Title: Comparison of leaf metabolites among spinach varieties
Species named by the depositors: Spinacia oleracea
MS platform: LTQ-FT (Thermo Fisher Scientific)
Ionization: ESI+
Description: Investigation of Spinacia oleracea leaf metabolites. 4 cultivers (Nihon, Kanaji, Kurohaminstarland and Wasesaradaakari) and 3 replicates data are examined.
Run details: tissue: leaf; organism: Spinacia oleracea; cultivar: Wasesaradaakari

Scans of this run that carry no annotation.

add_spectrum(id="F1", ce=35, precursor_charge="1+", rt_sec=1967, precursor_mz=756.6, masses=[500.3,478.2,710.3,564.1,496.4,600.0,600.7,441.3,624.5,594.4,584.5,476.7,378.7,558.3,571.7,675.0,615.7,629.3], heights=[1.00,0.72,0.46,0.43,0.42,0.39,0.31,0.29,0.23,0.19,0.19,0.19,0.15,0.15,0.15,0.14,0.13,0.11])

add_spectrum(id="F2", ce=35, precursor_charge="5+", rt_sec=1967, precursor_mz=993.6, masses=[1105.0,1105.8,764.7,949.7,945.1,1048.2,1108.0,1377.5,700.6,1236.8,1107.2,821.1,935.2,1065.6,756.0,1189.0,1274.0,1235.9], heights=[1.00,0.73,0.71,0.70,0.67,0.65,0.56,0.55,0.53,0.52,0.52,0.51,0.46,0.39,0.37,0.37,0.36,0.35])

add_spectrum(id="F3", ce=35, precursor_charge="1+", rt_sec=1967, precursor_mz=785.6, masses=[753.1,520.7,503.4,521.4,680.5,619.2,585.4,600.4,614.4,524.4,523.1,591.2,504.2,728.2,455.0,502.1,599.4,762.3], heights=[1.00,0.94,0.91,0.76,0.72,0.62,0.48,0.37,0.37,0.37,0.36,0.35,0.33,0.33,0.29,0.27,0.26,0.26])

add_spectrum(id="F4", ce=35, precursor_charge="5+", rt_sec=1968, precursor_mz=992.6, masses=[1105.4,949.1,1104.5,764.6,892.7,1048.2,944.6,1207.8,1048.9,1189.1,1236.0,1376.8,821.1,934.8,1144.8,1107.5,755.8,1106.6], heights=[1.00,0.97,0.97,0.80,0.78,0.72,0.69,0.66,0.66,0.55,0.52,0.51,0.44,0.42,0.42,0.41,0.41,0.40])

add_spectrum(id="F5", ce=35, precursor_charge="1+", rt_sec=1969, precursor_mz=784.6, masses=[502.5,504.4,520.4,522.3,503.4,706.1,453.3,737.2,484.8,528.9,599.7,767.2,318.3], heights=[1.00,0.53,0.43,0.29,0.15,0.15,0.11,0.10,0.09,0.08,0.07,0.05,0.04])

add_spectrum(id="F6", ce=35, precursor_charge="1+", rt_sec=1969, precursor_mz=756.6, masses=[738.4,496.4,500.2,596.9,469.3,627.9,478.4,337.3,301.0,609.3,627.2,712.2,531.6,518.0,501.3,385.3,573.3,431.3], heights=[1.00,0.97,0.75,0.54,0.54,0.47,0.43,0.42,0.34,0.31,0.25,0.24,0.24,0.17,0.17,0.16,0.16,0.16])

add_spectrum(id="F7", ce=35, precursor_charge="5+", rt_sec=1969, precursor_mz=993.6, masses=[1104.9,1107.9,764.7,1274.9,1105.8,945.2,1049.2,1048.3,700.6,1236.2,1376.7,821.3,1377.4,1145.5,949.3,1189.0,950.2,1065.8], heights=[1.00,0.81,0.73,0.73,0.64,0.63,0.60,0.58,0.58,0.51,0.48,0.44,0.44,0.41,0.37,0.35,0.35,0.31])

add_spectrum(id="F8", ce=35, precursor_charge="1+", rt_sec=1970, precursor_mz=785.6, masses=[739.1,553.5,505.5,503.4,320.8,749.1,523.0,502.7,710.7,518.5,522.0,602.5,520.6,548.3,730.3,600.7,504.5,500.1], heights=[1.00,0.86,0.67,0.61,0.60,0.59,0.56,0.53,0.50,0.50,0.49,0.46,0.45,0.40,0.39,0.37,0.35,0.30])

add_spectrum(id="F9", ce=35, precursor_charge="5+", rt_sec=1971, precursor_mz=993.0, masses=[1048.4,764.7,1376.5,1114.7,911.7,1274.3,1107.3,1235.8,821.0,700.4,1065.1,1245.1,934.9,821.9,699.3,1105.2,1207.5,949.2], heights=[1.00,0.97,0.65,0.65,0.47,0.46,0.45,0.44,0.44,0.38,0.37,0.37,0.36,0.35,0.33,0.33,0.31,0.30])

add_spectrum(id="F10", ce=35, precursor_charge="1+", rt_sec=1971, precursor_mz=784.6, masses=[504.4,702.8,502.3,741.5,643.1,609.4,553.3,500.2,735.5,522.1,505.1,522.9,520.7,739.3,454.4,693.8,387.5,453.2], heights=[1.00,0.90,0.73,0.45,0.43,0.38,0.35,0.24,0.24,0.21,0.16,0.13,0.13,0.13,0.09,0.08,0.08,0.08])

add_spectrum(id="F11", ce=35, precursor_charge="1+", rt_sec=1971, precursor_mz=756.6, masses=[496.2,500.4,747.2,727.1,690.1,478.6,398.4,644.1,709.9,417.4,592.0,627.5,722.3,739.1,580.3,737.4,609.1,441.0], heights=[1.00,0.66,0.31,0.30,0.28,0.28,0.22,0.21,0.19,0.19,0.17,0.15,0.14,0.10,0.10,0.10,0.07,0.04])

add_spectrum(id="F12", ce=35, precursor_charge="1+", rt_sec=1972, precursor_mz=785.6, masses=[548.3,554.4,504.2,502.2,581.1,505.3,500.4,611.7,749.7,730.9,603.7,618.1,522.6,333.1,445.1,739.4,517.1,418.6], heights=[1.00,0.97,0.85,0.59,0.56,0.52,0.50,0.48,0.38,0.36,0.34,0.34,0.32,0.30,0.29,0.24,0.23,0.23])

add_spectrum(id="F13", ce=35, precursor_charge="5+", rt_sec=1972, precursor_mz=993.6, masses=[1377.4,1107.6,945.2,1105.7,1104.8,1048.4,949.4,1049.2,764.6,1274.3,701.0,821.3,1108.2,1236.6,934.7,1064.9,1065.7,1275.2], heights=[1.00,0.95,0.94,0.92,0.78,0.69,0.62,0.59,0.58,0.56,0.53,0.52,0.43,0.38,0.38,0.37,0.36,0.35])

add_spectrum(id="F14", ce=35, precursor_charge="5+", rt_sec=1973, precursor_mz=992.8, masses=[1105.0,1107.5,700.6,1048.4,944.8,1235.9,764.3,821.3,1052.4,949.3,950.1,1207.8,934.7,1082.1,892.3,1188.9,1274.5,1281.3], heights=[1.00,0.45,0.40,0.26,0.25,0.23,0.21,0.16,0.15,0.15,0.14,0.13,0.13,0.13,0.13,0.13,0.11,0.11])

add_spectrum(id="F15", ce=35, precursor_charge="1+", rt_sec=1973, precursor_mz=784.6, masses=[504.4,502.3,766.5,771.8,553.2,601.7,453.2,540.4,699.2,609.3,779.8,599.6,692.2,522.4,444.3,228.3,520.0,721.3], heights=[1.00,0.56,0.35,0.26,0.22,0.20,0.19,0.17,0.16,0.15,0.14,0.11,0.10,0.09,0.09,0.08,0.06,0.06])

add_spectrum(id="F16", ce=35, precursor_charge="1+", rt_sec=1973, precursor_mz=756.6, masses=[500.4,576.9,644.6,478.3,743.9,496.4,601.5,609.1,310.9,710.5,717.3,475.9,444.3,709.7,573.7,361.2,692.9,715.2], heights=[1.00,0.78,0.43,0.38,0.34,0.34,0.24,0.22,0.20,0.20,0.19,0.18,0.13,0.12,0.11,0.11,0.09,0.08])

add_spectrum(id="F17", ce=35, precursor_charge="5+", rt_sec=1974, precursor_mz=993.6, masses=[1107.7,1105.5,1104.8,1048.3,1376.8,1049.1,949.4,1377.8,1064.8,945.3,765.2,1275.4,701.1,1236.8,821.7,1274.0,1274.7,935.3], heights=[1.00,0.96,0.90,0.75,0.75,0.66,0.63,0.58,0.56,0.53,0.52,0.50,0.47,0.47,0.44,0.43,0.41,0.41])

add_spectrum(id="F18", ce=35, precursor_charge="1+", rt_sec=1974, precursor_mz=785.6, masses=[522.4,503.9,621.2,505.2,502.4,748.8,600.1,523.6,387.2,521.0,694.7,443.0,643.8,383.2,549.1,622.8,601.4,260.1], heights=[1.00,0.68,0.66,0.46,0.41,0.28,0.28,0.26,0.24,0.22,0.21,0.12,0.12,0.12,0.12,0.12,0.11,0.10])

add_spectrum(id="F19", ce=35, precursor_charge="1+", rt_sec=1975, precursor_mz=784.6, masses=[502.2,504.4,522.1,453.0,553.9,520.1,702.8,677.7,756.6,642.4,766.2,553.2,324.4,758.6,746.5,556.2,605.3,766.9], heights=[1.00,0.75,0.60,0.48,0.45,0.41,0.37,0.33,0.26,0.23,0.22,0.20,0.18,0.16,0.16,0.15,0.15,0.15])

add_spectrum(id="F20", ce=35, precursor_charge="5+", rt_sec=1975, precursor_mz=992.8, masses=[764.7,1048.2,1274.1,1064.8,1107.2,1144.9,1104.7,821.5,1187.6,1235.9,1266.7,935.2,945.7,700.5,779.1,1245.8,820.8,829.8], heights=[1.00,0.94,0.86,0.78,0.61,0.60,0.56,0.52,0.50,0.44,0.31,0.30,0.30,0.29,0.26,0.24,0.23,0.20])

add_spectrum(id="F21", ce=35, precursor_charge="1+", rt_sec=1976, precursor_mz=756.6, masses=[496.3,500.3,670.7,733.4,573.5,724.8,315.3,594.8,362.3,518.4,478.2,585.6,502.5,601.6,738.2,709.9,556.9,413.4], heights=[1.00,0.63,0.60,0.54,0.47,0.43,0.39,0.29,0.25,0.25,0.25,0.24,0.19,0.17,0.10,0.10,0.09,0.07])

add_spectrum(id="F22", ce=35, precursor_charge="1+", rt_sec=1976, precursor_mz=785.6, masses=[554.1,553.1,502.4,714.0,757.4,608.3,673.3,602.3,520.4,519.3,766.7,729.4,610.0,220.0,566.3,522.2,505.4,598.8], heights=[1.00,0.92,0.39,0.31,0.28,0.27,0.25,0.24,0.21,0.18,0.17,0.15,0.15,0.15,0.14,0.14,0.13,0.13])

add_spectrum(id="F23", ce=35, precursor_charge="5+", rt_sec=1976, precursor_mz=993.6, masses=[1104.9,949.6,1048.3,1049.2,764.6,1274.5,1108.1,1105.5,1106.2,1377.2,945.0,821.2,918.5,700.6,1145.2,1376.5,1188.0,1236.1], heights=[1.00,0.98,0.90,0.89,0.80,0.79,0.78,0.77,0.69,0.61,0.58,0.57,0.52,0.51,0.49,0.45,0.45,0.43])

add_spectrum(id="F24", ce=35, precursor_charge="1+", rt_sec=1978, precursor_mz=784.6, masses=[502.5,548.8,671.6,553.4,522.4,504.5,738.1,719.7,609.1,387.5,450.3,580.4,766.5,452.2,446.5,318.1,557.9,601.7], heights=[1.00,0.81,0.73,0.70,0.48,0.38,0.37,0.35,0.30,0.28,0.28,0.23,0.22,0.19,0.15,0.14,0.12,0.08])

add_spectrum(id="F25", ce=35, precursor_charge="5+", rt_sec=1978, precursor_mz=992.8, masses=[1274.2,1104.9,1048.5,1377.1,1145.1,945.1,948.9,1376.3,944.4,1236.4,1182.6,1105.6,1047.8,912.3,1188.8,1245.2,821.1,1207.5], heights=[1.00,0.99,0.90,0.78,0.75,0.71,0.60,0.47,0.46,0.46,0.43,0.36,0.33,0.33,0.32,0.31,0.30,0.30])

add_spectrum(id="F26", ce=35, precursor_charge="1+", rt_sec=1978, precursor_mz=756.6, masses=[500.3,478.5,397.2,496.2,737.9,595.0,361.1,678.9,315.5,656.2,680.3,492.5,362.3,609.4,731.3,422.7,451.4,725.8], heights=[1.00,0.76,0.62,0.60,0.49,0.38,0.31,0.30,0.30,0.28,0.26,0.25,0.23,0.18,0.16,0.13,0.11,0.11])

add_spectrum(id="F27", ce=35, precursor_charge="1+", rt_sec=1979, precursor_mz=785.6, masses=[521.9,553.8,752.2,767.7,504.4,571.5,522.6,427.2,503.2,548.4,644.4,767.0,664.0,495.2,602.5,686.6,420.2,584.4], heights=[1.00,1.00,0.98,0.96,0.87,0.80,0.76,0.74,0.72,0.63,0.52,0.45,0.36,0.35,0.33,0.30,0.28,0.24])

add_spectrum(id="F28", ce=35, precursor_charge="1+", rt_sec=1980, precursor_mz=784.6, masses=[502.3,504.4,643.3,621.8,622.5,739.4,738.2,453.3,601.6,702.8,635.7,553.3,520.4,580.0,558.4,446.4,751.7,650.1], heights=[1.00,0.94,0.64,0.54,0.44,0.43,0.41,0.37,0.37,0.28,0.27,0.23,0.21,0.20,0.18,0.18,0.15,0.15])

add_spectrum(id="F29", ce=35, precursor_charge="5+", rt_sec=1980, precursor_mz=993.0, masses=[1104.5,1048.4,934.9,1188.1,944.9,1107.3,1376.8,1274.1,1189.2,700.9,1182.7,949.3,1064.8,1105.2,756.1,700.2,1115.0,1207.5], heights=[1.00,0.93,0.90,0.90,0.88,0.80,0.70,0.58,0.56,0.55,0.49,0.46,0.46,0.45,0.44,0.43,0.38,0.38])

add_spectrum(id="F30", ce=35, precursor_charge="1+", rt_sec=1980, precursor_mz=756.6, masses=[478.5,496.5,615.2,749.0,673.4,696.2,371.9,492.2,723.3,609.3,710.0,500.3,422.1,644.5,638.5,348.0,333.4,740.6], heights=[1.00,0.59,0.36,0.33,0.31,0.29,0.28,0.27,0.26,0.25,0.24,0.23,0.21,0.14,0.13,0.12,0.11,0.11])

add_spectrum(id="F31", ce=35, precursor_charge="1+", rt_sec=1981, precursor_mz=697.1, masses=[345.1,330.1,260.1,353.0], heights=[1.00,0.16,0.09,0.09])

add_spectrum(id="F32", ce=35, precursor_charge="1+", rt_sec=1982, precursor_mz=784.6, masses=[504.4,738.1,454.3,522.3,502.3,372.3,394.0,520.3,601.0,599.5,702.9,649.2,482.1,695.9,767.5,311.2], heights=[1.00,0.78,0.58,0.57,0.50,0.28,0.27,0.22,0.20,0.19,0.18,0.16,0.15,0.13,0.10,0.08])

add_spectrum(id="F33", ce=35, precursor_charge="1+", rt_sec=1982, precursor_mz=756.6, masses=[500.3,496.1,694.2,518.6,559.2,738.9,478.4,395.0,573.5,523.6,678.3,492.5,599.9,644.1,570.4,434.1,419.5,568.0], heights=[1.00,0.87,0.64,0.54,0.46,0.43,0.43,0.31,0.25,0.21,0.20,0.19,0.19,0.13,0.11,0.10,0.09,0.09])

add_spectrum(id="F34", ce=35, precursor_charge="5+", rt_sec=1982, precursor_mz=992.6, masses=[1104.9,1048.5,764.7,949.2,944.7,1105.8,1107.3,1145.1,1376.6,1274.8,1235.8,934.7,1187.9,821.2,918.1,1189.0,1377.4,893.1], heights=[1.00,0.84,0.72,0.65,0.64,0.53,0.50,0.49,0.49,0.44,0.43,0.43,0.41,0.37,0.34,0.28,0.28,0.27])

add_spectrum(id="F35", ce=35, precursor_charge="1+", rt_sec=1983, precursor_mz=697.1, masses=[345.1,330.1,260.0,353.1,299.1], heights=[1.00,0.16,0.09,0.06,0.02])

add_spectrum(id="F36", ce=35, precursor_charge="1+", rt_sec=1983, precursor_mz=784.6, masses=[502.2,599.4,504.2,520.3,720.5,658.7,459.5,728.3,529.2,738.1,550.3,514.9,610.3,367.5,609.4,493.3,742.6,453.3], heights=[1.00,0.68,0.53,0.43,0.42,0.39,0.34,0.28,0.27,0.23,0.23,0.18,0.16,0.16,0.15,0.14,0.13,0.10])

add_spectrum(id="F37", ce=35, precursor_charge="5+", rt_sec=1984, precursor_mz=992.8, masses=[944.7,1105.3,1107.4,1274.1,1048.4,1376.6,1104.5,764.4,700.6,1236.0,934.6,949.8,1065.3,821.0,1207.5,765.3,1144.7,1377.5], heights=[1.00,0.94,0.90,0.88,0.72,0.69,0.59,0.52,0.51,0.50,0.49,0.46,0.36,0.35,0.34,0.34,0.33,0.31])

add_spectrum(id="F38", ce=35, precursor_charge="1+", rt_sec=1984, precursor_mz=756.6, masses=[500.4,496.1,730.3,478.0,496.8,611.3,518.1,627.3,506.4,699.1,738.1,573.1,696.2,709.9,238.9,587.7,612.3,597.3], heights=[1.00,0.65,0.55,0.53,0.27,0.27,0.22,0.20,0.20,0.16,0.16,0.15,0.15,0.13,0.08,0.07,0.06,0.05])

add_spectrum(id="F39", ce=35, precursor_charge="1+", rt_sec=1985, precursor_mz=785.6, masses=[359.0,548.6,611.5,711.6,484.2,680.0,521.3,474.2,505.3,699.2,749.5,441.0,233.0,739.0,504.6,495.4,539.4,767.2], heights=[1.00,0.78,0.68,0.64,0.44,0.37,0.30,0.30,0.26,0.24,0.24,0.22,0.19,0.18,0.17,0.17,0.16,0.13])

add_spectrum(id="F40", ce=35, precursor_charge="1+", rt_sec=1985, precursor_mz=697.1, masses=[345.1,330.2,353.0,260.2,516.3,262.3,299.2], heights=[1.00,0.16,0.09,0.08,0.04,0.03,0.02])

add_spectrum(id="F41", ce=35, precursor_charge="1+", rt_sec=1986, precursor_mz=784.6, masses=[504.3,502.3,522.3,601.5,453.0,751.9,743.1,319.1,387.7,738.3,740.3,599.5,747.5,520.4,761.2,404.2,643.5,741.3], heights=[1.00,0.72,0.60,0.53,0.33,0.28,0.27,0.26,0.26,0.17,0.16,0.14,0.14,0.12,0.10,0.09,0.07,0.04])

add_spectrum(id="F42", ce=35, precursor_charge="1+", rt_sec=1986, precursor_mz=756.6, masses=[496.3,478.3,500.3,597.3,663.9,505.4,609.1,736.7,738.9,710.2,632.9,668.0,638.5,502.3,720.3,504.4,581.0,614.0], heights=[1.00,0.58,0.58,0.55,0.49,0.41,0.35,0.35,0.33,0.27,0.26,0.21,0.20,0.13,0.12,0.12,0.11,0.10])

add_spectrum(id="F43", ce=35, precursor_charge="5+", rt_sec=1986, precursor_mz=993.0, masses=[1104.6,944.8,1064.8,1048.3,700.7,1145.0,1245.3,1107.4,1187.3,1188.2,756.2,1236.0,1065.5,935.1,1227.6,849.9,822.1,911.5], heights=[1.00,0.93,0.68,0.56,0.53,0.52,0.46,0.39,0.35,0.35,0.33,0.33,0.29,0.28,0.27,0.26,0.25,0.24])

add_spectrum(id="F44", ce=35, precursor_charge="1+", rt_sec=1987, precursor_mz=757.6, masses=[500.4,546.3,497.4,703.0,571.1,675.8,501.2,609.4,528.6,592.2,574.5,610.1,628.3,478.1,521.7,499.4,332.2], heights=[1.00,0.61,0.50,0.41,0.39,0.39,0.36,0.33,0.31,0.30,0.28,0.26,0.23,0.14,0.14,0.12,0.11])

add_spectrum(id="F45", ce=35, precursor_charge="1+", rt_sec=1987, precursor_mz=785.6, masses=[359.2,554.2,520.4,760.6,548.1,502.4,504.3,553.2,654.3,505.2,600.6,522.4,609.3,544.9,726.6,673.2,523.2,710.9], heights=[1.00,0.77,0.71,0.66,0.64,0.46,0.45,0.35,0.25,0.24,0.24,0.20,0.18,0.17,0.16,0.13,0.12,0.12])

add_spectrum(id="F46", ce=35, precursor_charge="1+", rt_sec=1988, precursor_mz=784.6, masses=[522.5,520.4,504.2,538.5,523.4,502.5,445.4,621.7,752.7,732.6,757.2,453.1,591.7,398.4,604.4,468.6,475.4,493.0], heights=[1.00,0.83,0.69,0.59,0.45,0.44,0.42,0.41,0.38,0.37,0.36,0.33,0.20,0.19,0.18,0.14,0.12,0.08])

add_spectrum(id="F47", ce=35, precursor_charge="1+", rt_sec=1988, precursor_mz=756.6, masses=[500.2,496.4,478.2,710.4,733.3,680.4,518.5,599.3,367.4,217.5,386.2,378.7,609.4,740.3,675.3,738.3,243.1,341.4], heights=[1.00,0.54,0.53,0.20,0.16,0.15,0.15,0.13,0.12,0.12,0.10,0.08,0.08,0.07,0.07,0.06,0.06,0.05])

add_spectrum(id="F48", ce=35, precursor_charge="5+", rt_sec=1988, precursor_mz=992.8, masses=[1048.2,1376.7,1105.5,1107.4,1104.5,944.8,821.1,1207.7,764.4,1145.0,949.8,765.2,949.1,935.0,1048.9,1065.5,769.6,1114.4], heights=[1.00,0.80,0.78,0.75,0.74,0.70,0.56,0.55,0.54,0.49,0.46,0.42,0.42,0.36,0.34,0.31,0.30,0.29])

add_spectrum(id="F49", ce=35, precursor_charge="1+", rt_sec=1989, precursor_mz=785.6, masses=[359.2,548.0,502.5,742.6,520.3,504.2,554.1,739.2,716.6,446.7,522.4,596.6,702.6,648.5,766.9,569.5,740.7,600.1], heights=[1.00,0.67,0.63,0.40,0.37,0.37,0.36,0.28,0.24,0.22,0.22,0.19,0.18,0.16,0.15,0.15,0.14,0.14])

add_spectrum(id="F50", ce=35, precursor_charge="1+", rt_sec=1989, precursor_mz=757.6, masses=[501.4,519.6,698.5,461.1,625.6,497.3,500.3,610.5,545.6,713.2,739.2,496.3,624.1,491.5,589.3,347.1,640.1,711.1], heights=[1.00,0.96,0.94,0.68,0.66,0.63,0.57,0.56,0.49,0.48,0.45,0.43,0.40,0.33,0.29,0.29,0.28,0.28])

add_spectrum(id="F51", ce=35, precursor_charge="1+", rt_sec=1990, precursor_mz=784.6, masses=[502.4,554.8,644.6,601.2,599.6,731.4,520.2,522.3,748.1,257.7,749.8,501.8,569.8,279.3,504.5,672.1,454.4], heights=[1.00,0.77,0.67,0.49,0.45,0.44,0.32,0.19,0.18,0.18,0.17,0.15,0.14,0.11,0.05,0.04,0.04])

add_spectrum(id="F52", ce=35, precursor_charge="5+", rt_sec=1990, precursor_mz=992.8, masses=[1104.8,1107.4,1048.1,755.8,949.2,1274.2,1049.2,934.8,764.7,1376.7,1145.4,1182.6,1144.7,1064.9,849.4,944.4,1114.7,1207.9], heights=[1.00,0.82,0.53,0.49,0.48,0.47,0.37,0.30,0.28,0.26,0.24,0.23,0.23,0.22,0.21,0.20,0.20,0.19])

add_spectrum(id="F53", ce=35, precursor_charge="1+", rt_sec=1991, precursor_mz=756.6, masses=[478.3,496.2,530.6,500.2,739.3,710.3,693.2,712.9,455.2,502.3,453.4,738.3,506.4,337.4,494.3,607.5,492.3,741.4], heights=[1.00,0.91,0.25,0.24,0.23,0.15,0.13,0.12,0.10,0.10,0.10,0.07,0.07,0.06,0.06,0.06,0.05,0.05])

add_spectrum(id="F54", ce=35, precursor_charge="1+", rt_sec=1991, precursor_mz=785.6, masses=[359.1,522.2,504.5,502.4,553.6,558.6,521.3,602.6,405.4,548.9,739.0,491.4,676.0,364.0,390.7,699.6,503.2,749.2], heights=[1.00,0.90,0.87,0.76,0.44,0.41,0.40,0.36,0.33,0.33,0.29,0.28,0.24,0.23,0.23,0.21,0.20,0.18])

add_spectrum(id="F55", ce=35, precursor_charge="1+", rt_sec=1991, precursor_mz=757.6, masses=[500.4,501.3,728.5,748.6,665.3,518.5,567.2,574.6,573.2,370.2,570.5,600.5,496.3,610.2,329.0,519.1,595.5,469.0], heights=[1.00,0.57,0.56,0.53,0.44,0.41,0.40,0.37,0.32,0.29,0.29,0.28,0.19,0.18,0.18,0.18,0.17,0.15])

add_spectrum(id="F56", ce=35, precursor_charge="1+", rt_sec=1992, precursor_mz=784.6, masses=[502.4,738.2,504.5,520.2,601.3,410.8,710.2,717.1,746.3,622.3,720.9,522.3,608.5,445.5,356.2,454.1,599.3,268.2], heights=[1.00,0.89,0.39,0.30,0.29,0.28,0.23,0.20,0.19,0.14,0.13,0.11,0.10,0.09,0.09,0.09,0.08,0.08])

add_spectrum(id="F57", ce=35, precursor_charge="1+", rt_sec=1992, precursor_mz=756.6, masses=[478.3,500.3,496.2,573.4,571.0,494.3,714.6,737.1,715.2,584.9,738.8,345.3,682.6,538.0,739.6,441.3,402.1,644.4], heights=[1.00,0.92,0.79,0.68,0.43,0.41,0.27,0.26,0.25,0.21,0.13,0.12,0.12,0.12,0.11,0.09,0.06,0.05])

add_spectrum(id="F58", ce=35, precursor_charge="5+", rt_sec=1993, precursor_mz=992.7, masses=[1104.8,949.3,1274.0,944.5,764.7,1207.5,1105.6,1064.9,1377.4,1107.8,700.6,821.0,1376.5,1107.0,902.7,1049.1,1274.6,755.7], heights=[1.00,0.48,0.44,0.44,0.40,0.34,0.34,0.32,0.30,0.29,0.28,0.27,0.26,0.26,0.25,0.23,0.22,0.22])

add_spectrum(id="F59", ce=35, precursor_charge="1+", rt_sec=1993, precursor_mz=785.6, masses=[504.4,522.4,346.1,553.3,548.5,703.7,746.7,505.3,502.8,764.7,455.4,433.3,359.3,523.3,502.1,623.5,344.3,319.4], heights=[1.00,0.92,0.47,0.41,0.39,0.29,0.25,0.25,0.22,0.21,0.19,0.19,0.18,0.16,0.13,0.13,0.10,0.09])

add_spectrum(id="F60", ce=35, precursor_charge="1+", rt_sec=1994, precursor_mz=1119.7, masses=[676.4,706.8,345.2,650.4], heights=[1.00,0.44,0.19,0.16])

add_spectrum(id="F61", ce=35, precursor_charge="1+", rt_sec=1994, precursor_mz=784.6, masses=[502.3,522.5,504.1,767.2,453.2,520.5,505.9,703.4,573.6,747.1,601.4,599.6,768.5,643.3,612.4,586.0,626.1,737.3], heights=[1.00,0.99,0.84,0.34,0.31,0.30,0.29,0.25,0.21,0.20,0.19,0.18,0.17,0.15,0.11,0.11,0.10,0.09])

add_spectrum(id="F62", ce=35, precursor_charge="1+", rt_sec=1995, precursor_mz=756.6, masses=[496.3,500.3,690.8,478.6,598.1,736.1,684.3,502.5,414.3,635.4,710.0,573.8,249.1,708.4,585.0], heights=[1.00,0.66,0.50,0.47,0.44,0.30,0.16,0.15,0.12,0.09,0.07,0.06,0.05,0.05,0.03])

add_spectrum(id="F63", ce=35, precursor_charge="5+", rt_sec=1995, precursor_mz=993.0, masses=[1104.7,1048.2,1274.1,1367.1,918.2,949.5,935.4,764.5,1064.4,850.1,1376.2,1107.2,1368.4,1049.0,1207.2,1145.0,1182.7,1377.1], heights=[1.00,0.61,0.51,0.38,0.37,0.35,0.35,0.34,0.34,0.33,0.32,0.28,0.28,0.28,0.26,0.26,0.23,0.23])

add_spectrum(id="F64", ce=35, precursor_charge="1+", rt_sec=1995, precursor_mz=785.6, masses=[504.5,553.6,601.3,548.2,522.3,763.9,505.3,453.1,521.2,754.4,549.2,644.5,692.8,729.3,767.2,497.2,682.9,502.4], heights=[1.00,0.75,0.71,0.61,0.57,0.51,0.51,0.37,0.31,0.30,0.30,0.27,0.25,0.22,0.22,0.19,0.17,0.16])

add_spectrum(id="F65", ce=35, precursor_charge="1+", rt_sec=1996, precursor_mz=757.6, masses=[500.4,478.0,479.6,485.2,715.4,727.6,626.2,711.0,501.2,392.1,646.5,357.2,497.5,543.6,496.5,314.2,502.3], heights=[1.00,0.96,0.85,0.60,0.56,0.52,0.52,0.48,0.47,0.46,0.41,0.35,0.33,0.23,0.19,0.19,0.18])

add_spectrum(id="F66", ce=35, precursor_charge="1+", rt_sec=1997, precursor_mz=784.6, masses=[502.4,577.7,520.1,504.3,743.5,683.3,643.3,536.5,764.8,711.2,649.4,694.2,599.2,387.3,601.5,725.3,574.4,613.2], heights=[1.00,0.62,0.26,0.21,0.20,0.17,0.16,0.16,0.14,0.13,0.12,0.11,0.10,0.10,0.09,0.09,0.07,0.07])

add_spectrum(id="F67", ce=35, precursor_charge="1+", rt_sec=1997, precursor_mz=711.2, masses=[359.1,344.3,353.1,260.1,343.6], heights=[1.00,0.09,0.08,0.04,0.03])

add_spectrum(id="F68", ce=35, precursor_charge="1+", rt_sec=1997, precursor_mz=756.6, masses=[500.0,603.4,478.4,496.3,736.2,502.2,450.1,348.4,273.5,609.3,576.1,349.6,435.1,584.4,488.3,472.3,471.2,676.5], heights=[1.00,0.64,0.57,0.56,0.34,0.32,0.24,0.22,0.20,0.20,0.19,0.19,0.18,0.16,0.16,0.14,0.14,0.13])

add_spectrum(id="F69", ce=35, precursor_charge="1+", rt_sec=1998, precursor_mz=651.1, masses=[329.1,314.0,323.1,269.2], heights=[1.00,0.13,0.03,0.02])

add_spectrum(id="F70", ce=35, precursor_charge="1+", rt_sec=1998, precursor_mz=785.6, masses=[548.3,502.2,503.0,523.3,766.9,505.3,631.3,520.1,669.3,587.5,711.9,695.2,453.2,771.1,522.3,654.5,672.7,768.5], heights=[1.00,0.68,0.31,0.25,0.19,0.18,0.17,0.12,0.12,0.11,0.10,0.08,0.08,0.07,0.06,0.06,0.05,0.04])

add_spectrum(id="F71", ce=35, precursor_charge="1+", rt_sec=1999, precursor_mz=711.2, masses=[359.1,344.1,353.0,260.1], heights=[1.00,0.11,0.08,0.04])

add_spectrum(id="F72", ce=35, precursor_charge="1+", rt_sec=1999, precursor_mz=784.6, masses=[553.5,520.3,504.4,601.4,670.2,599.5,755.4,502.2,453.3,721.5,469.3,435.1,478.1,554.4,696.2,672.4,766.6,703.4], heights=[1.00,0.86,0.60,0.51,0.38,0.32,0.28,0.25,0.25,0.22,0.22,0.19,0.19,0.19,0.18,0.16,0.16,0.16])

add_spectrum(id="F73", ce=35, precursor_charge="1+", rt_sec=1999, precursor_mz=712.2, masses=[360.1,359.1,344.2,345.1,353.0,354.0,260.1,343.5,261.1], heights=[1.00,0.95,0.12,0.12,0.10,0.08,0.05,0.03,0.03])

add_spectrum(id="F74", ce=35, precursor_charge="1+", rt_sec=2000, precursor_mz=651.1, masses=[329.0,314.1,323.1], heights=[1.00,0.12,0.03])
